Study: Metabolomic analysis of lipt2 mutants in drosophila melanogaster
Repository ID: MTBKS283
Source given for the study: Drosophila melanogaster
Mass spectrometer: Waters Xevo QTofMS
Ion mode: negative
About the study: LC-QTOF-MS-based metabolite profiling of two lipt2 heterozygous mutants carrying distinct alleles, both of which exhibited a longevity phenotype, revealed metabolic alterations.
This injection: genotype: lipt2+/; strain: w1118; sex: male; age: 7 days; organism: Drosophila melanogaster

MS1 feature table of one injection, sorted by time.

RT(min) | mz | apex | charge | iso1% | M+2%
16.04 | 683.533 | 3.4e1 | - | - | -
16.04 | 830.596 | 2.5e1 | - | - | -
16.05 | 684.548 | 1.7e1 | - | - | -
16.06 | 459.324 | 3.9e1 | - | - | -
16.06 | 281.245 | 3.7e1 | - | - | -
16.07 | 711.530 | 5.0e1 | 1 | 61 | -
16.07 | 611.489 | 4.8e1 | - | - | -
16.08 | 726.545 | 2.9e1 | - | - | -
16.09 | 142.023 | 3.1e1 | - | - | -
16.09 | 248.959 | 2.8e1 | - | - | -
16.11 | 256.234 | 3.2e1 | - | - | -
16.12 | 199.169 | 4.9e1 | - | - | -
16.14 | 281.249 | 4.3e1 | - | - | -
16.14 | 637.503 | 1.8e1 | - | - | -
16.16 | 131.943 | 2.6e1 | - | - | -
16.18 | 459.330 | 3.3e1 | - | - | -
16.19 | 284.267 | 5.3e1 | - | - | -
16.20 | 119.037 | 2.2e1 | - | - | -
16.21 | 131.947 | 3.1e1 | - | - | -
16.22 | 209.004 | 1.6e1 | - | - | -
16.23 | 223.020 | 2.0e1 | - | - | -
16.26 | 697.539 | 1.8e1 | - | - | -
16.27 | 262.977 | 1.8e1 | - | - | -
16.30 | 302.972 | 1.7e1 | - | - | -
16.32 | 248.962 | 3.0e1 | - | - | -
16.33 | 459.328 | 2.6e1 | - | - | -
16.34 | 209.006 | 2.8e1 | - | - | -
16.35 | 128.950 | 1.9e1 | - | - | -
16.42 | 180.972 | 2.1e1 | - | - | -
16.46 | 283.264 | 2.0e2 | - | - | -
16.47 | 527.447 | 1.3e2 | 1 | 32 | -
16.47 | 279.233 | 7.4e1 | - | - | -
16.47 | 248.966 | 3.2e1 | - | - | -
16.48 | 255.232 | 1.8e2 | - | - | -
16.50 | 284.271 | 5.0e1 | - | - | -
16.50 | 316.943 | 1.6e1 | - | - | -
16.53 | 279.231 | 7.4e1 | - | - | -
16.53 | 639.518 | 2.2e1 | - | - | -
16.53 | 209.001 | 1.8e1 | - | - | -
16.54 | 256.237 | 3.9e1 | - | - | -
